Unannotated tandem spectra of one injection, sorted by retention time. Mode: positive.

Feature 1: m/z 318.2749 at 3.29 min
{"Mz": [259.1806,258.1792,206.1608,178.9605,164.9217,161.0205,113.0596], "intensity": [999,457,194,268,385,245,275]}

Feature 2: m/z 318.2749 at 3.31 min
{"Mz": [305.2828,301.0996,300.2680,293.0199,290.2056,287.1054,277.2389,274.0973,272.2134,262.2747,261.0339,260.0996,259.1571,258.0923,257.3127,255.2718,253.8676,247.0782,243.0917,237.1517,234.2348,232.9577,221.0130,203.0287,198.9248,196.1043,189.0437,181.2006,173.1061,166.1087,156.1930,150.0208,145.0408,141.1308,101.1126,85.0865], "intensity": [33,999,585,30,58,137,49,120,111,168,160,57,542,416,159,194,42,72,121,45,60,66,55,60,42,62,140,72,34,41,32,50,69,54,55,120]}

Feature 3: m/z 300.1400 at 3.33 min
{"Mz": [284.0362,283.1515,282.1997,280.2718,273.9243,264.2493,259.2287,258.1059,257.1850,255.1584,242.2243,241.2047,238.0063,235.1910,229.0246,210.1319,208.0956,200.1453,177.2206,176.0884,168.1321,164.9236,153.2015,139.0929,133.1150,123.9125,123.1277], "intensity": [11,999,233,23,16,48,39,42,37,72,11,65,11,23,22,34,28,42,24,10,52,12,23,21,28,11,80]}

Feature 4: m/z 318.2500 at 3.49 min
{"Mz": [305.0670,301.1588,299.2760,295.0197,291.1067,290.2395,278.2961,276.9925,275.0865,273.2317,262.1398,259.2706,258.1614,257.2103,249.0979,245.1012,231.9475,229.1913,225.0899,221.2077,220.1349,217.2163,203.1133,199.1838,189.0527,163.1571,161.0519,157.1732,155.1982,127.1011,113.1331,101.0970,99.1253,85.1103], "intensity": [63,395,15,12,21,20,19,32,19,49,20,999,837,92,18,33,19,31,53,74,20,18,34,23,15,15,22,37,27,15,111,70,67,203]}

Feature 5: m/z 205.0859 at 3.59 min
{"Mz": [187.1460,178.9603,176.9088,164.9206,164.0402,118.8824], "intensity": [108,220,77,584,999,69]}

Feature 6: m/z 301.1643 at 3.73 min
{"Mz": [255.1119,241.1600,240.2322,200.8890,197.8653,128.9536,122.9121,103.9001], "intensity": [628,360,999,305,338,357,263,276]}

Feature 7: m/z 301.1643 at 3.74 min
{"Mz": [284.2612,283.1919,275.0399,273.1074,269.2164,265.2001,259.0481,257.1820,255.2202,246.9362,245.1371,241.0815,240.2800,237.1897,230.1960,229.0588,228.1788,227.2360,219.1997,217.2574,213.1741,205.2399,203.0900,196.2231,195.1188,187.0921,186.1473,184.1991,174.9288,162.0786,157.1541,144.9415,129.0487,125.0975,121.1126,113.0545], "intensity": [301,999,66,49,223,206,126,157,448,73,189,367,349,81,61,61,39,414,88,124,73,46,74,201,36,67,40,95,83,87,58,69,77,232,104,166]}

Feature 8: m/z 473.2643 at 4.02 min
{"Mz": [464.7849,463.7672,456.3549,455.2803,454.4236,445.3086,438.1364,437.2641,431.8596,430.9897,428.7656,427.4972,417.3552,416.0128,415.2664,413.2247,410.3859,409.2625,392.7126,390.9612,388.9912,379.2578,377.2780,371.2047,361.1859,357.0812,343.2782,333.0917,332.2165,327.3515,297.2998,259.2652,205.1511,199.1591,191.1239,137.1002], "intensity": [46,53,97,637,35,40,47,999,38,46,54,36,322,41,327,192,35,75,50,143,44,46,115,37,47,131,39,39,41,34,39,35,36,52,37,36]}

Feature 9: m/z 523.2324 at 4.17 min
{"Mz": [514.4997,506.2018,505.3098,504.4149,491.2666,487.1987,486.3347,485.3053,481.0082,478.8604,465.1552,464.1372,463.0535,462.3814,460.8696,450.3702,441.2053,439.0924,437.9600,433.2225,425.0784,423.2083,411.3174,407.0575,403.1599,396.8767,385.3892,380.2861,366.2665,355.2953,323.7624,308.1455,305.1925,297.6885,284.3124,264.2657], "intensity": [77,83,261,716,58,25,33,28,39,70,999,24,158,49,30,25,30,76,31,56,25,50,25,65,56,23,74,40,22,44,35,25,25,39,30,44]}

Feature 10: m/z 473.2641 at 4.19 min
{"Mz": [456.0973,455.2325,446.8076,442.4339,437.2788,428.9993,427.4164,417.2178,416.1609,415.1684,414.1462,413.1337,392.3259,387.1800,379.3241,373.2196,359.2744,357.1434,354.8036,353.1037,345.6638,337.3504,330.9907,315.0403,295.1826,277.1617,227.1509,181.0341,175.1592], "intensity": [59,999,173,102,880,54,415,762,75,665,46,146,62,201,35,35,37,52,69,53,103,47,61,104,90,47,103,44,85]}

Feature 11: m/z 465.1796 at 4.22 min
{"Mz": [448.2126,447.3825,433.1500,409.1050,387.1657,377.1819,331.1508,245.0886], "intensity": [25,63,827,999,516,28,35,12]}

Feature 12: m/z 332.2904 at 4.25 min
{"Mz": [315.2100,314.1783,296.8731,290.9266,288.1837,287.2009,275.0340,273.0818,269.8730,264.2693,254.1991,251.1977,244.0203,241.1896,236.2590,232.1676,182.1713,176.0213,174.9159,132.0894,123.0054], "intensity": [820,999,305,171,554,360,104,439,134,52,308,125,47,75,80,91,65,97,263,74,75]}

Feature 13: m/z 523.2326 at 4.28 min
{"Mz": [506.1605,505.4023,504.5609,487.0655,479.2095,465.1947,463.3398,441.3383,439.9859,438.9407,433.5226,418.4030,409.2970,404.0890,394.3240,393.3310,383.2493,379.9453,349.3817,335.1699,281.3509,280.1061,267.2985,217.0460,181.2241], "intensity": [19,58,108,28,14,999,23,12,11,19,11,13,17,15,12,18,13,10,23,18,23,15,16,15,11]}

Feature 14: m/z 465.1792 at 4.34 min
{"Mz": [447.2467,433.1768,409.1495,408.2288,387.2097,377.1237,331.1811], "intensity": [27,999,864,50,602,26,38]}

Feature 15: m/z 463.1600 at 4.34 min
{"Mz": [463.1649,407.1017,351.0393,275.0082,147.1168], "intensity": [290,999,205,138,15]}

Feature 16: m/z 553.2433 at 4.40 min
{"Mz": [535.2507,496.0248,495.1581,493.1479,471.2763,466.1419,465.1854,410.2688,409.1309], "intensity": [27,12,999,16,17,605,478,14,19]}

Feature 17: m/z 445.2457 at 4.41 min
{"Mz": [436.7572,430.2372,429.1206,428.1843,427.2939,426.2247,409.1243,406.9602,401.3599,399.3499,391.2788,389.1558,387.1611,385.1583,383.3276,371.2768,369.1587,362.9514,358.1765,357.3303,349.3010,347.2782,341.1517,333.2292,331.2055,329.1483,319.1421,317.2834,314.9906,311.2364,301.2735,293.0425,269.1881,259.2769,257.2569,253.1166], "intensity": [114,27,478,113,999,26,169,51,82,102,124,30,130,247,53,28,41,224,29,74,42,39,32,64,44,44,38,24,66,33,26,44,34,25,24,26]}

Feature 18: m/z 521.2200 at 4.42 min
{"Mz": [503.5005,502.4976,500.9344,471.8347,409.1792,329.0128,321.6578,282.2799,281.2647,280.2637,265.2720,264.2683,256.2661,252.2677,184.0309], "intensity": [519,999,58,54,53,50,47,137,89,340,197,750,77,80,52]}

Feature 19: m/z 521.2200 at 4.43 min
{"Mz": [504.4227,503.5003,502.5114,491.3756,485.2722,479.1844,467.5359,463.0184,461.1978,451.2649,439.0937,409.3184,347.3345,282.3290,281.2817,280.3218,279.2534,264.3267,256.2307], "intensity": [47,469,999,18,40,27,13,37,16,22,23,17,30,35,17,90,10,203,23]}

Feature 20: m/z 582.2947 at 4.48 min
{"Mz": [495.1903,439.1276,383.0653,369.1824,313.1200,283.1099,245.0934,209.0573,195.0416,181.0260,179.0467,165.0317,118.1226], "intensity": [999,652,19,226,91,29,13,12,210,26,15,12,30]}

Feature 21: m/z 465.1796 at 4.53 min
{"Mz": [447.3205,433.1850,409.1572,408.1878,407.1767,387.2244,386.3695,377.1363,369.1791,331.1762], "intensity": [25,999,488,57,11,631,13,27,10,45]}

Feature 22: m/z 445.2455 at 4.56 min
{"Mz": [437.1993,429.2012,427.4037,426.2708,416.2019,409.3439,389.1098,388.4017,363.1080,339.2162,333.0465,326.1931,307.1421,302.1147,284.9644,271.2189,237.0840,213.1578,204.1891,197.1113,156.1635], "intensity": [103,95,999,21,32,124,71,61,35,121,48,48,83,103,32,53,132,35,121,37,48]}

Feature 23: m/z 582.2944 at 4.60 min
{"Mz": [495.1903,439.1279,383.0622,369.1823,313.1197,283.1074,209.0578,195.0416,181.0261,179.0470], "intensity": [999,547,15,229,85,23,12,120,24,19]}

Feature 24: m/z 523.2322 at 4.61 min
{"Mz": [506.2950,505.4756,504.7240,496.9642,492.2785,491.3678,490.6737,487.4831,485.1195,481.1097,479.2741,465.9655,465.1325,463.1682,462.1366,447.0784,442.3196,441.2371,438.4908,420.8484,416.2423,410.1554,404.9808,369.2609,364.3986,362.2819,357.2409,355.2487,349.2842,348.4133,342.7820,321.2328,280.3416,265.2565,257.3249,225.0058], "intensity": [39,185,171,22,29,226,19,40,132,23,58,25,999,278,37,25,35,57,33,25,24,42,19,47,34,24,34,35,36,31,28,20,23,19,30,31]}

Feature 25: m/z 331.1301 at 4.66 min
{"Mz": [313.1869,301.1465,287.0006,275.0183,272.1723,271.1768,231.0168,226.9756,187.0584,181.1040,174.9614,101.1043,99.0846,83.0951,71.0719], "intensity": [67,21,10,999,13,37,394,80,11,49,637,46,15,68,12]}

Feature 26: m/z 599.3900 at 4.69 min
{"Mz": [591.1880,582.3875,581.5869,567.4389,564.4047,554.9556,541.3040,540.0473,539.1489,536.2110,525.4205,518.5078,517.2281,515.1641,509.4185,501.3782,500.3721,499.3049,496.2250,487.3303,467.3540,459.4108,424.3715,422.9604,385.2139,367.2501,313.2063,302.1805,299.1921,298.1824,216.1063,202.1649,185.0906,184.1688,166.1868,159.0604], "intensity": [23,27,54,23,15,15,62,19,165,24,14,16,66,16,62,18,15,366,15,20,79,42,28,15,287,17,13,109,24,999,202,13,19,535,59,30]}

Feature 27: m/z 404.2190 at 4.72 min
{"Mz": [386.3029,349.0598,325.7086,305.0686,279.0102,251.8743,172.1292,164.9196,154.9127,134.9137,133.1112,128.9537,110.9262,97.1012], "intensity": [217,999,199,202,175,161,151,369,165,162,172,313,170,155]}

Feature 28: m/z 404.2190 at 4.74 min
{"Mz": [396.4570,387.4232,385.3802,384.3174,378.0299,376.2085,368.3109,367.3349,360.4244,358.4076,349.3189,346.1753,344.9926,344.1818,343.2112,330.3276,327.2999,322.2062,319.0158,314.2150,305.3301,302.3464,289.3440,287.3388,277.2484,274.3387,256.9959,249.1986,243.2897,233.1310,221.7834,218.0072,204.1366,151.1022,139.8387,117.1221], "intensity": [208,999,508,147,218,150,223,237,165,216,284,691,160,474,116,110,138,122,157,111,132,107,212,153,354,107,142,181,208,114,188,115,101,110,123,186]}

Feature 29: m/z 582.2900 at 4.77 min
{"Mz": [566.2803,565.5046,503.9994,495.1903,481.3224,439.1270,369.1816,318.1477,313.1135,253.7253,222.0155,196.8309,195.0423,147.0148,128.9525], "intensity": [21,20,24,999,21,324,128,23,29,19,30,20,85,22,32]}

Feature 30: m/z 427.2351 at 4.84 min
{"Mz": [410.1551,409.3085,379.8557,288.3037,269.1517,262.9802,262.8948,180.7919,133.9274,130.0480,128.9531,99.0256], "intensity": [269,445,216,232,400,999,302,262,268,259,825,243]}

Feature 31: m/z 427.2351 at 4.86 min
{"Mz": [418.8478,418.1798,410.3368,409.2424,399.2807,394.2808,391.3096,385.1576,383.2701,381.0367,379.1746,369.0444,368.0469,367.1208,364.9943,364.1133,353.1415,345.0301,343.2009,341.9849,339.2663,337.0876,327.2399,321.2660,315.1926,311.0711,309.2462,301.2643,287.2513,281.2354,269.1403,265.1638,252.0939,185.1964,128.8951,111.0858], "intensity": [48,114,124,999,46,24,199,76,63,79,25,298,82,232,24,62,37,388,42,39,116,44,42,29,59,73,32,65,93,33,432,26,25,30,31,49]}

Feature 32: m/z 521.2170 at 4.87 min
{"Mz": [512.4312,504.3791,503.4507,502.4599,494.9279,490.5541,489.1749,485.3842,477.1116,467.3649,463.1728,462.5120,461.0041,459.2853,448.1407,438.9048,393.1535,347.3652,329.3011,303.1423,282.3348,281.3049,280.2991,279.2593,265.2341,264.1957,256.3170,247.2689,207.0929], "intensity": [32,37,573,999,23,11,10,38,27,17,14,19,24,16,16,42,15,137,22,12,15,15,55,46,49,192,14,14,10]}

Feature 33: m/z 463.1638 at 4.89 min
{"Mz": [454.8196,454.1885,446.1520,445.3210,444.3184,437.0100,427.1447,419.2844,417.3362,409.3116,408.2391,407.0504,405.9398,405.0464,403.3128,399.2581,379.0261,370.9414,363.4012,361.7593,351.0932,349.1945,347.3785,343.1979,333.2905,321.1061,319.2678,315.2708,313.3029,289.1290,287.2013,274.9661,239.0241,218.1747,189.1183,184.1146], "intensity": [55,24,114,739,120,23,248,115,45,54,71,999,51,120,119,66,41,32,61,25,139,78,36,45,29,57,26,22,83,25,37,256,25,23,26,26]}

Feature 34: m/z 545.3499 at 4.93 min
{"Mz": [460.8481,451.0723,434.2653,403.1033,395.8285,395.2058,377.1961,371.1646,324.1365,253.8443,249.0782,246.0591,241.0647,233.9686,166.0080,128.9537,109.1501], "intensity": [219,171,198,182,168,487,999,286,178,165,200,200,181,184,155,490,171]}

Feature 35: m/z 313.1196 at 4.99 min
{"Mz": [299.1427,296.0744,295.2437,285.2376,283.0629,281.1960,277.2163,272.9185,271.2076,270.2172,267.2586,257.9150,257.0242,255.0820,249.2507,243.2114,239.1403,233.2029,231.1515,229.1978,228.1216,227.1223,225.2352,216.1797,215.2111,213.1476,195.2222,179.1643,174.9799,157.0085,149.1592,141.1758,95.0915,83.0091], "intensity": [19,29,128,57,63,37,17,15,56,12,26,16,999,15,14,13,49,10,63,36,13,31,33,37,15,22,21,10,319,18,18,12,15,481]}

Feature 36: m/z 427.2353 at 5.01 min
{"Mz": [418.8315,410.3361,409.1392,395.3731,391.2798,385.1300,382.8576,381.4567,374.3084,368.9750,367.1909,365.1060,355.0806,353.2568,351.3939,345.0019,343.2136,340.2616,339.2687,335.7319,332.0517,331.0197,327.2681,315.1973,312.9926,297.3512,293.1751,287.2397,269.1603,259.1162,250.2519,240.2948,225.1382,215.1871,203.1754,197.0698], "intensity": [51,176,999,41,373,93,78,44,77,303,175,80,43,40,37,535,111,61,80,43,35,60,44,122,48,67,95,138,462,38,68,53,47,38,36,51]}

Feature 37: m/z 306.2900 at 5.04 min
{"Mz": [289.1797,288.2925,274.3270,273.1605,271.1659,270.0356,263.9514,250.1526,247.9854,247.2202,246.0086,245.2026,243.1057,224.2226,222.0071,221.0511,219.0023,208.1718,207.1345,204.9864,201.0763,195.0994,193.1315,191.1660,189.1815,169.2066,167.0464,161.1515,152.1064,150.1156,134.1555,119.0919], "intensity": [220,999,26,46,69,21,12,34,112,90,30,29,75,48,105,452,89,40,725,17,48,39,29,79,42,32,40,47,16,44,95,19]}

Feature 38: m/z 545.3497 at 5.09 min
{"Mz": [536.2727,528.2591,527.3020,518.0809,515.1268,513.3242,509.3635,506.2693,503.1896,501.6988,491.1482,488.0093,487.1544,485.2270,484.1332,482.1646,469.2649,463.9618,462.9717,460.4062,455.4256,450.2406,448.9284,437.3462,428.9084,423.2903,415.2549,405.0804,387.0409,378.0354,377.4290,368.8972,361.2925,335.1021,278.1122,268.0921], "intensity": [102,92,999,59,76,198,177,58,65,194,102,102,421,449,91,70,61,102,97,99,149,57,149,196,80,430,60,52,84,53,99,55,61,60,57,68]}

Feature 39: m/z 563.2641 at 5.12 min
{"Mz": [554.8052,549.3222,546.2672,545.5013,544.5114,537.1069,527.3000,523.4692,521.3581,518.9803,516.5820,507.2097,506.2220,505.1721,503.3108,501.3418,491.3214,485.4555,484.4880,481.4089,480.7999,479.0690,478.2822,473.0634,465.2867,451.2560,448.9503,447.2008,446.4220,433.9115,419.4825,416.0390,387.0526,361.1783,287.2002,184.0455], "intensity": [59,17,18,381,331,22,85,23,30,29,30,999,78,202,132,22,32,23,40,44,35,32,29,46,45,24,35,20,49,24,17,98,28,20,29,25]}

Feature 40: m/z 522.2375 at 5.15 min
{"Mz": [513.9622,513.2485,507.0674,506.1113,505.1615,504.4531,503.4369,486.5209,485.5179,468.3677,467.3470,466.1610,464.1373,462.1446,460.6534,449.0982,447.8327,438.1314,436.9609,420.4458,419.4244,365.3246,348.2896,347.2324,330.2514,329.2956,311.2555,280.2979,279.2621,265.2461,264.2463,262.2508,220.2206,219.1494,207.2288,189.1568], "intensity": [36,32,15,34,293,335,671,56,54,24,39,87,22,62,15,999,21,19,41,14,14,14,236,367,30,31,22,45,96,35,46,14,24,16,30,28]}

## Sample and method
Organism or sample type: Homo sapiens
MS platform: LTQ Velos ETD
Study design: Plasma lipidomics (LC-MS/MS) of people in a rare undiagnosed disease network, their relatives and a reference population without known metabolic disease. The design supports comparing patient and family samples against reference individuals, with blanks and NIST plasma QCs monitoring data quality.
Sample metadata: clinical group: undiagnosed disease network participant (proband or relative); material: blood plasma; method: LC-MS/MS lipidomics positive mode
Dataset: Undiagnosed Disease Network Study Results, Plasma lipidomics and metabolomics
